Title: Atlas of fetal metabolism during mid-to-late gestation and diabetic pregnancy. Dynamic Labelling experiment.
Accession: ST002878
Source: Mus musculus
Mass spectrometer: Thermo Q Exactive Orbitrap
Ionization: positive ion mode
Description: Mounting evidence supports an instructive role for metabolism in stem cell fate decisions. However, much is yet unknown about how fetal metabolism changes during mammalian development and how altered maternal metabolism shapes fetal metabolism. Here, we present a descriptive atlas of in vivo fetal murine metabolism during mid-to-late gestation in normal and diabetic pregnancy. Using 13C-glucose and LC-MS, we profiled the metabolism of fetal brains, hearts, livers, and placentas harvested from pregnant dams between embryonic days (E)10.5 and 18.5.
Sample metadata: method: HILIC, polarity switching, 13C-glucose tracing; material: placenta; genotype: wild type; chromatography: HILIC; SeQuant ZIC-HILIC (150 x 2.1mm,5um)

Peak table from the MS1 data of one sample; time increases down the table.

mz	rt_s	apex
190.0859	244	6.5e4
631.8023	244	5.3e4
158.1086	244	3.7e4
107.0494	244	3.6e4
180.0322	244	3.2e4
167.0833	244	3.1e4
779.8538	244	2.8e4
144.0806	244	2.3e4
244.0632	244	2.2e4
361.1384	244	2.0e4
208.0635	244	1.9e4
208.1177	244	1.6e4
246.1332	244	1.6e4
286.1214	244	1.4e4
113.0347	244	1.4e4
335.1956	244	1.3e4
227.1388	244	1.2e4
72.0450	244	1.2e4
115.0503	244	1.1e4
169.1221	244	1.1e4
404.2169	244	1.0e4
105.0701	244	9.1e3
112.1191	244	9.0e3
244.1328	244	8.3e3
283.1281	244	8.1e3
239.1481	244	7.7e3
95.0608	247	1.2e5
289.1752	247	7.2e4
212.1054	247	6.7e4
276.1435	247	6.2e4
298.1139	247	5.9e4
120.0771	247	4.8e4
121.0780	247	3.7e4
548.2950	247	1.9e4
115.1231	247	1.8e4
282.1637	247	1.8e4
293.1699	247	1.6e4
272.2578	247	1.4e4
288.1435	247	1.3e4
316.1021	247	9.3e3
131.1624	247	8.9e3
98.9845	247	8.8e3
138.0912	247	8.1e3
380.1727	247	6.9e3
300.1741	250	8.9e4
246.1444	250	5.8e4
211.1010	250	5.3e4
316.1360	250	4.4e4
256.0880	250	3.4e4
180.1016	250	2.4e4
297.1645	250	1.8e4
322.1561	250	1.6e4
195.0876	250	1.5e4
352.1230	250	1.1e4
253.1179	250	1.0e4
420.3179	250	8.8e3
181.1219	250	6.6e3
139.0976	253	3.9e4
302.1240	253	3.4e4
210.1125	253	1.6e4
137.0383	253	1.6e4
255.1017	253	1.5e4
148.0603	253	1.4e4
334.1123	253	1.2e4
299.1706	253	1.2e4
413.1226	253	1.0e4
121.1008	253	9.3e3
89.0602	253	8.1e3
137.0527	256	3.3e4
112.1091	256	3.1e4
129.1023	256	3.1e4
374.1050	256	1.6e4
180.0652	256	8.8e3
133.1054	260	1.1e5
130.1590	260	9.2e4
330.0590	260	5.2e4
152.0471	260	4.6e4
362.0850	260	4.6e4
119.0353	260	4.3e4
240.1085	260	3.4e4
110.0351	260	2.7e4
146.0267	260	2.5e4
228.1338	260	1.5e4
292.0347	260	1.2e4
217.0679	263	5.8e4
295.0651	263	2.7e4
320.2060	263	2.1e4
148.0966	263	1.9e4
175.0014	266	5.2e4
158.0811	266	3.9e4
84.0807	266	3.6e4
140.0706	266	2.5e4
253.1288	266	8.2e3
514.3114	269	6.5e4
445.1639	269	4.5e4
136.0215	269	4.4e4
321.0411	269	3.3e4
287.1956	269	3.1e4
415.1303	269	3.1e4
405.1986	269	2.6e4
102.0664	269	2.4e4
124.0869	269	2.4e4
72.0813	269	2.1e4
154.0442	269	1.4e4
146.0597	272	1.0e5
76.0762	272	6.2e4
94.0655	272	5.0e4
221.0915	272	3.7e4
120.0444	272	3.6e4
144.1198	272	3.5e4
133.0988	272	3.3e4
113.1093	272	2.4e4
88.0761	276	9.3e4
112.0872	276	6.0e4
163.0864	276	5.0e4
170.0962	276	3.8e4
152.0704	279	6.1e4
176.0914	291	1.1e5
112.1151	291	7.5e4
144.0807	304	1.1e5
132.0807	307	6.2e4
302.1205	307	4.8e4
126.0660	307	4.6e4
148.0601	307	4.5e4
187.1075	307	4.3e4
199.0634	307	3.9e4
258.1081	307	2.6e4
81.0175	310	6.2e4
245.1855	310	5.2e4
129.0659	310	5.1e4
400.2433	310	4.1e4
227.1135	310	4.0e4
112.1080	310	3.8e4
133.1052	310	1.9e4
110.0967	310	1.2e4
103.9558	310	9.1e3
88.0762	313	1.2e5
95.0859	313	1.1e5
130.1590	313	1.1e5
193.0945	313	1.1e5
383.2165	313	1.1e5
241.1541	313	1.0e5
144.9820	313	9.7e4
184.0715	313	9.1e4
178.0861	313	9.0e4
365.2063	313	8.7e4
186.0760	313	8.6e4
235.0801	313	8.1e4
213.1230	313	7.0e4
212.1031	313	6.9e4
152.0473	313	6.5e4
227.0636	313	6.5e4
279.0927	313	6.5e4
217.1067	313	6.0e4
86.0605	313	6.0e4
162.0760	313	5.9e4
232.1175	313	5.9e4
194.1173	313	5.7e4
313.1751	313	5.4e4
277.1987	313	5.2e4
423.1819	313	5.2e4
111.0556	313	5.1e4
445.1640	313	5.1e4
338.3409	313	5.0e4
190.1072	313	4.9e4
193.1333	313	4.7e4
146.9802	313	4.7e4
236.0723	313	4.5e4
120.0656	313	4.3e4
144.0655	313	4.3e4
202.1798	313	4.2e4
217.1178	313	4.1e4
83.0609	313	4.1e4
283.2820	313	4.0e4
353.2060	313	4.0e4
313.1427	313	3.9e4
141.1133	313	3.9e4
228.1954	313	3.7e4
405.1987	313	3.4e4
228.1228	313	3.4e4
168.0655	313	3.3e4
170.0960	313	3.2e4
170.1173	313	3.0e4
147.0764	313	2.9e4
158.1538	313	2.9e4
202.1071	313	2.8e4
221.0919	313	2.7e4
367.1492	313	2.6e4
126.0550	313	2.5e4
99.0556	313	2.5e4
158.0810	313	2.4e4
186.2215	313	2.4e4
122.0965	313	2.3e4
154.0861	313	2.3e4
205.0817	313	2.2e4
220.1326	313	2.2e4
178.1225	313	2.1e4
110.0716	313	2.0e4
120.0809	313	2.0e4
283.1646	313	2.0e4
